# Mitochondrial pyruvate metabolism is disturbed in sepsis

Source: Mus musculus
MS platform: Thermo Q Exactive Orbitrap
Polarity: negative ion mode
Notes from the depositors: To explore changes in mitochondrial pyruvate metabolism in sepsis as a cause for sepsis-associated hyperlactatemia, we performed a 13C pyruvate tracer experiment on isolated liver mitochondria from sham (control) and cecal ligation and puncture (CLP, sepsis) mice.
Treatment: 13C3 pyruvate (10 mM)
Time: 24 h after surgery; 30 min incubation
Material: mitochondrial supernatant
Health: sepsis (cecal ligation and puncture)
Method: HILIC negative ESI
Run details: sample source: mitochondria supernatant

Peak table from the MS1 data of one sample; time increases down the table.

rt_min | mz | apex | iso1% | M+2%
28.09 | 325.212 | 1.3e6 | - | -
28.09 | 130.087 | 3.2e5 | - | -
28.10 | 281.222 | 8.5e6 | 18 | -
28.10 | 309.206 | 1.5e6 | - | -
28.10 | 479.312 | 1.1e6 | - | -
28.11 | 341.242 | 7.0e6 | 20 | -
28.11 | 324.253 | 3.4e5 | - | -
28.12 | 359.253 | 1.2e6 | - | -
28.12 | 384.237 | 9.6e5 | - | -
28.12 | 383.290 | 5.6e5 | - | -
28.12 | 315.264 | 4.6e5 | - | -
28.12 | 391.259 | 3.8e5 | - | -
28.12 | 384.257 | 3.8e5 | - | -
28.12 | 357.310 | 3.4e5 | - | -
28.13 | 439.317 | 7.7e5 | - | -
28.14 | 469.364 | 3.3e5 | - | -
28.15 | 335.209 | 5.1e5 | - | -
28.15 | 385.233 | 4.9e5 | - | -
28.15 | 260.165 | 3.6e5 | - | -
28.15 | 323.269 | 3.3e5 | - | -
28.16 | 139.076 | 2.9e6 | - | -
28.16 | 213.074 | 3.9e5 | - | -
28.16 | 274.165 | 3.1e5 | - | -
28.17 | 299.233 | 5.1e6 | 17 | -
28.17 | 318.182 | 2.8e6 | 17 | 30
28.17 | 317.198 | 8.7e5 | - | -
28.17 | 268.227 | 8.7e5 | - | -
28.17 | 246.113 | 8.0e5 | - | -
28.17 | 414.369 | 7.7e5 | - | -
28.17 | 370.222 | 6.7e5 | - | -
28.17 | 400.269 | 5.4e5 | - | -
28.17 | 329.215 | 3.9e5 | - | -
28.18 | 328.248 | 2.5e6 | - | -
28.18 | 510.363 | 3.3e5 | - | -
28.18 | 319.195 | 3.0e5 | - | -
28.19 | 126.092 | 5.6e5 | - | -
28.20 | 412.317 | 4.7e5 | - | -
28.21 | 509.360 | 9.8e5 | - | -
28.21 | 282.198 | 3.5e5 | - | -
28.21 | 140.080 | 3.0e5 | - | -
28.22 | 316.211 | 4.8e5 | - | -
28.22 | 72.993 | 4.2e5 | - | -
28.22 | 265.180 | 3.0e5 | - | -
28.23 | 409.306 | 8.6e6 | 23 | -
28.23 | 368.243 | 1.7e6 | - | -
28.23 | 396.293 | 4.6e5 | - | -
28.23 | 328.222 | 3.9e5 | - | -
28.23 | 405.259 | 3.8e5 | - | -
28.23 | 315.227 | 3.7e5 | - | -
28.23 | 510.464 | 3.4e5 | - | -
28.23 | 372.274 | 3.2e5 | - | -
28.23 | 200.093 | 3.1e5 | - | -
28.24 | 249.168 | 1.9e6 | - | -
28.24 | 329.251 | 4.7e5 | - | -
28.25 | 330.227 | 3.3e6 | 19 | -
28.25 | 456.307 | 5.4e5 | - | -
28.25 | 413.264 | 4.9e5 | - | -
28.25 | 437.337 | 3.5e5 | - | -
28.26 | 252.160 | 2.3e6 | 16 | -
28.26 | 427.280 | 2.0e6 | - | -
28.26 | 369.246 | 4.2e5 | - | -
28.26 | 256.191 | 3.4e5 | - | -
28.27 | 320.198 | 3.8e6 | 17 | 28
28.27 | 310.237 | 2.1e6 | 22 | -
28.27 | 511.375 | 1.0e6 | 29 | -
28.27 | 263.164 | 3.2e5 | - | -
28.28 | 279.207 | 1.9e6 | - | -
28.28 | 323.195 | 4.9e5 | - | -
28.28 | 86.061 | 3.2e5 | - | -
28.29 | 422.301 | 4.7e5 | - | -
28.30 | 280.210 | 3.7e5 | - | -
28.30 | 264.160 | 3.1e5 | - | -
28.31 | 277.143 | 3.7e5 | - | -
28.31 | 403.236 | 3.1e5 | - | -
28.32 | 296.222 | 8.7e5 | - | -
28.32 | 386.253 | 6.8e5 | - | -
28.32 | 428.284 | 5.0e5 | - | -
28.32 | 491.312 | 3.2e5 | - | -
28.33 | 264.196 | 2.3e6 | - | -
28.33 | 463.317 | 1.4e6 | 29 | -
28.33 | 361.269 | 6.8e5 | - | -
28.33 | 287.233 | 3.8e5 | - | -
28.33 | 284.149 | 3.2e5 | - | -
28.34 | 163.061 | 3.1e5 | - | -
28.35 | 469.328 | 9.4e5 | 23 | -
28.36 | 183.139 | 1.0e6 | - | -
28.36 | 359.082 | 5.8e5 | - | -
28.37 | 313.077 | 6.1e5 | - | -
28.37 | 265.199 | 3.9e5 | - | -
28.38 | 419.104 | 8.8e5 | - | -
28.38 | 484.411 | 6.3e5 | - | -
28.38 | 257.211 | 5.1e5 | - | -
28.38 | 374.264 | 3.3e5 | - | -
28.39 | 371.253 | 3.5e6 | 21 | -
28.41 | 371.326 | 4.5e6 | 22 | -
28.42 | 318.206 | 3.6e5 | - | -
28.43 | 404.279 | 3.0e5 | - | -
28.44 | 407.290 | 1.5e6 | 27 | -
28.44 | 314.232 | 8.4e5 | - | -
28.44 | 251.152 | 6.6e5 | - | -
28.45 | 358.258 | 3.9e6 | 21 | -
28.45 | 425.301 | 3.1e6 | 22 | -
28.45 | 123.082 | 4.8e5 | - | -
28.45 | 165.128 | 3.1e5 | - | -
28.46 | 351.263 | 1.0e7 | 22 | -
28.47 | 185.154 | 2.5e6 | - | -
28.47 | 108.996 | 1.4e6 | - | -
28.47 | 387.240 | 5.4e5 | - | -
28.48 | 355.294 | 6.5e5 | - | -
28.50 | 392.363 | 6.4e5 | - | -
28.50 | 326.221 | 4.8e5 | - | -
28.52 | 303.191 | 3.6e5 | - | -
28.52 | 441.369 | 3.3e5 | - | -
28.52 | 401.256 | 3.3e5 | - | -
28.52 | 186.158 | 3.0e5 | - | -
28.53 | 393.274 | 1.7e6 | 24 | -
28.53 | 222.149 | 1.0e6 | - | -
28.53 | 453.296 | 6.1e5 | - | -
28.54 | 302.188 | 1.4e6 | - | -
28.54 | 304.185 | 5.0e5 | - | -
28.54 | 435.322 | 4.6e5 | - | -
28.55 | 452.385 | 3.9e5 | - | -
28.55 | 479.385 | 3.7e5 | - | -
28.55 | 424.288 | 3.1e5 | - | -
28.57 | 363.263 | 1.2e6 | 25 | -
28.57 | 99.009 | 8.4e5 | - | -
28.57 | 465.297 | 4.7e5 | - | -
28.57 | 313.220 | 3.4e5 | - | -
28.58 | 352.211 | 4.6e5 | - | -
28.58 | 441.405 | 3.0e5 | - | -
28.59 | 423.285 | 1.2e6 | - | -
28.59 | 234.157 | 6.3e5 | - | -
28.59 | 399.241 | 3.6e5 | - | -
28.60 | 451.317 | 7.8e5 | 29 | -
28.60 | 467.312 | 5.0e5 | - | -
28.61 | 272.222 | 5.0e5 | - | -
28.61 | 362.195 | 4.8e5 | - | -
28.62 | 233.154 | 4.0e6 | - | -
28.62 | 411.285 | 2.1e6 | 24 | -
28.62 | 279.195 | 9.7e5 | - | -
28.62 | 417.311 | 4.4e5 | - | -
28.62 | 533.432 | 4.1e5 | - | -
28.62 | 159.066 | 3.0e5 | - | -
28.63 | 346.200 | 3.0e6 | - | -
28.63 | 302.232 | 1.3e6 | - | -
28.63 | 478.336 | 5.9e5 | - | -
28.63 | 213.074 | 3.6e5 | - | -
28.64 | 350.232 | 2.0e6 | - | -
28.64 | 311.221 | 9.8e5 | - | -
28.64 | 349.284 | 6.6e5 | - | -
28.64 | 493.364 | 4.3e5 | - | -
28.65 | 322.237 | 9.1e5 | - | -
28.65 | 495.307 | 3.3e5 | - | -
28.65 | 328.190 | 3.1e5 | - | -
28.66 | 477.333 | 1.9e6 | - | -
28.67 | 401.301 | 6.3e5 | - | -
28.67 | 347.204 | 5.7e5 | - | -
28.67 | 505.328 | 3.4e5 | - | -
28.68 | 439.280 | 3.1e5 | - | -
28.69 | 269.211 | 1.2e6 | 21 | -
28.69 | 453.288 | 4.4e5 | - | -
28.69 | 368.152 | 4.0e5 | - | -
28.70 | 354.263 | 1.8e6 | 20 | -
28.71 | 423.321 | 9.5e5 | - | -
28.71 | 266.147 | 8.9e5 | - | -
28.71 | 295.238 | 7.2e5 | - | -
28.71 | 96.960 | 5.8e5 | - | -
28.71 | 351.235 | 4.2e5 | - | -
28.71 | 389.256 | 3.0e5 | - | -
28.72 | 96.960 | 4.3e5 | - | -
28.72 | 298.237 | 4.1e5 | - | -
28.73 | 429.332 | 4.9e5 | - | -
28.73 | 368.326 | 4.9e5 | - | -
28.74 | 299.233 | 2.9e6 | 18 | -
28.74 | 267.151 | 8.1e5 | - | -
28.74 | 268.146 | 6.5e5 | - | -
28.74 | 424.325 | 3.1e5 | - | -
28.75 | 429.296 | 1.6e6 | 23 | -
28.75 | 347.149 | 3.6e5 | - | -
28.75 | 399.293 | 3.0e5 | - | -
28.75 | 181.123 | 3.1e5 | - | -
28.75 | 102.056 | 3.0e5 | - | -
28.76 | 265.154 | 6.8e5 | - | -
28.76 | 408.274 | 5.0e5 | - | -
28.76 | 437.320 | 3.8e5 | - | -
28.76 | 461.301 | 3.8e5 | - | -
28.76 | 212.080 | 3.2e5 | - | -
28.76 | 207.051 | 3.1e5 | - | -
28.77 | 398.290 | 1.2e6 | - | -
28.77 | 384.274 | 1.0e6 | 23 | -
28.77 | 170.155 | 3.6e5 | - | -
28.77 | 335.209 | 3.2e5 | - | -
28.77 | 579.494 | 3.1e5 | - | -
28.79 | 436.317 | 1.6e6 | - | -
28.79 | 379.258 | 7.2e5 | - | -
28.79 | 457.327 | 5.8e5 | - | -
28.79 | 313.248 | 3.7e5 | - | -
28.80 | 352.247 | 2.9e6 | 22 | -
28.80 | 419.254 | 6.3e5 | - | -
28.80 | 536.407 | 4.1e5 | - | -
